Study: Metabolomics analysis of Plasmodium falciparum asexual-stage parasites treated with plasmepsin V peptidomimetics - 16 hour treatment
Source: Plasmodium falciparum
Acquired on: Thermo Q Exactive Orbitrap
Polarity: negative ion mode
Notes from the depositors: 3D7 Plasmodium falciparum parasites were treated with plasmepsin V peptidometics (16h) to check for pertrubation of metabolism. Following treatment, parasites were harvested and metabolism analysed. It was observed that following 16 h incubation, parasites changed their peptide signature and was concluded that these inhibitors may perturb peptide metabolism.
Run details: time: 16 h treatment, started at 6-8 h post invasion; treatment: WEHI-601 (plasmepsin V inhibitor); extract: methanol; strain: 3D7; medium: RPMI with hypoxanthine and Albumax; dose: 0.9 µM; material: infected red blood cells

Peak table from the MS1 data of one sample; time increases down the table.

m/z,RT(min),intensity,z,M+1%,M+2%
906.739,0.06,5.7e4,-,-,-
652.814,0.13,6.8e4,-,-,-
1049.987,0.13,6.8e4,-,-,-
100.974,0.14,6.0e4,-,-,-
188.925,0.14,5.7e4,-,-,-
1085.309,0.16,5.8e4,-,-,-
633.298,0.17,9.4e4,-,-,-
864.734,0.21,7.9e4,-,-,-
738.114,0.21,6.4e4,-,-,-
652.793,0.21,6.1e4,-,-,-
683.820,0.21,5.8e4,-,-,-
792.746,0.21,5.7e4,-,-,-
188.968,0.22,6.3e4,-,-,-
719.097,0.22,5.9e4,-,-,-
420.878,0.24,7.8e4,-,-,-
325.904,0.24,5.8e4,-,-,-
875.739,0.24,5.6e4,-,-,-
641.826,0.25,7.0e4,-,-,-
1089.639,0.27,1.1e5,-,-,-
825.062,0.29,5.9e4,-,-,-
652.822,0.29,5.7e4,-,-,-
188.954,0.30,5.6e4,-,-,-
580.815,0.32,6.2e4,-,-,-
992.686,0.33,5.9e4,-,-,-
860.050,0.38,1.3e5,-,-,-
710.116,0.38,8.1e4,-,-,-
652.788,0.40,8.0e4,-,-,-
1049.989,0.42,6.9e4,-,-,-
188.954,0.43,6.9e4,-,-,-
730.788,0.43,6.1e4,-,-,-
1001.336,0.46,9.7e4,-,-,-
686.783,0.46,6.2e4,-,-,-
817.401,0.48,6.4e4,-,-,-
256.236,0.51,8.4e4,-,-,-
747.789,0.56,8.7e4,-,-,-
931.195,0.58,6.1e4,-,-,-
1085.311,0.59,6.0e4,-,-,-
504.860,0.61,6.8e4,-,-,-
928.719,0.61,5.8e4,-,-,-
122.977,0.63,5.8e4,-,-,-
